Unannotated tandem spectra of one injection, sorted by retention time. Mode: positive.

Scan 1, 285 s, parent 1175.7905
| m/z | rel. int. |
|---|---|
| 453.331 | 100 |
| 471.344 | 50 |
| 337.264 | 44 |
| 454.335 | 32 |
| 472.346 | 20 |
| 435.319 | 20 |
| 522.276 | 19 |
| 425.338 | 19 |
| 494.504 | 13 |
| 407.324 | 13 |
| 615.390 | 12 |
| 703.513 | 11 |
| 504.274 | 10 |
| 127.087 | 10 |

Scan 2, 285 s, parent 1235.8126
| m/z | rel. int. |
|---|---|
| 453.332 | 100 |
| 435.321 | 45 |
| 471.344 | 32 |
| 454.335 | 31 |
| 513.354 | 25 |
| 337.265 | 15 |
| 615.390 | 15 |
| 472.346 | 13 |
| 407.327 | 11 |
| 425.337 | 11 |
| 436.323 | 11 |
| 514.358 | 11 |
| 522.278 | 10 |
| 531.364 | 10 |

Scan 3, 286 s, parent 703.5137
| m/z | rel. int. |
|---|---|
| 515.368 | 100 |
| 703.513 | 76 |
| 516.372 | 34 |
| 485.357 | 8 |
| 517.375 | 7 |

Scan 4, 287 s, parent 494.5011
| m/z | rel. int. |
|---|---|
| 406.398 | 100 |
| 477.474 | 38 |
| 407.401 | 35 |
| 494.500 | 31 |
| 478.477 | 14 |
| 423.424 | 6 |
| 408.405 | 5 |
| 72.049 | 4 |

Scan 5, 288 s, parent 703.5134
| m/z | rel. int. |
|---|---|
| 703.511 | 100 |
| 515.368 | 94 |
| 516.371 | 34 |
| 701.498 | 18 |
| 513.351 | 8 |
| 485.359 | 7 |
| 184.054 | 6 |
| 517.378 | 5 |

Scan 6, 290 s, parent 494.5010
| m/z | rel. int. |
|---|---|
| 406.398 | 100 |
| 477.474 | 34 |
| 407.401 | 32 |
| 494.501 | 29 |
| 478.477 | 14 |
| 423.425 | 5 |
| 408.406 | 5 |
| 72.049 | 3 |

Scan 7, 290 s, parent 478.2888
| m/z | rel. int. |
|---|---|
| 337.264 | 100 |
| 338.268 | 26 |
| 306.268 | 23 |
| 95.058 | 11 |
| 109.074 | 7 |
| 81.039 | 7 |
| 121.076 | 6 |
| 307.272 | 6 |
| 263.223 | 6 |
| 107.059 | 5 |
| 133.078 | 5 |
| 173.000 | 5 |
| 147.094 | 5 |
| 98.956 | 5 |

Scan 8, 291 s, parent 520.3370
| m/z | rel. int. |
|---|---|
| 184.054 | 100 |
| 104.080 | 22 |
| 520.337 | 19 |
| 185.057 | 7 |
| 124.975 | 5 |
| 502.326 | 5 |
| 86.067 | 4 |

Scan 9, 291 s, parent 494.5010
| m/z | rel. int. |
|---|---|
| 406.398 | 100 |
| 477.474 | 36 |
| 407.402 | 34 |
| 494.501 | 32 |
| 478.477 | 13 |
| 408.408 | 5 |
| 423.425 | 5 |
| 72.049 | 4 |

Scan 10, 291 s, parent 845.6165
| m/z | rel. int. |
|---|---|
| 845.616 | 100 |
| 515.369 | 58 |
| 843.600 | 20 |
| 516.372 | 19 |
| 353.221 | 14 |
| 184.054 | 11 |
| 531.364 | 3 |
| 485.355 | 3 |
| 517.374 | 3 |
| 354.225 | 2 |
| 351.206 | 2 |

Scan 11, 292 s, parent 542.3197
| m/z | rel. int. |
|---|---|
| 483.245 | 100 |
| 104.080 | 36 |
| 484.248 | 32 |
| 146.959 | 21 |
| 542.317 | 13 |
| 337.265 | 13 |
| 184.054 | 6 |
| 86.067 | 5 |
| 485.250 | 4 |
| 338.269 | 4 |
| 105.084 | 3 |
| 439.219 | 3 |

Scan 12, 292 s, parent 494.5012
| m/z | rel. int. |
|---|---|
| 406.398 | 100 |
| 477.474 | 36 |
| 407.401 | 32 |
| 494.501 | 30 |
| 478.478 | 14 |
| 313.264 | 8 |
| 423.425 | 6 |
| 408.407 | 5 |
| 236.134 | 3 |
| 72.049 | 3 |

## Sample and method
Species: Cortinarius causticus
Acquired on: impact HD
Extract: methanol
Setting: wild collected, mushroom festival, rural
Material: mushroom fruiting body tissue
Study: Mount Pisgah Mushrooms 2019 Samples
MassIVE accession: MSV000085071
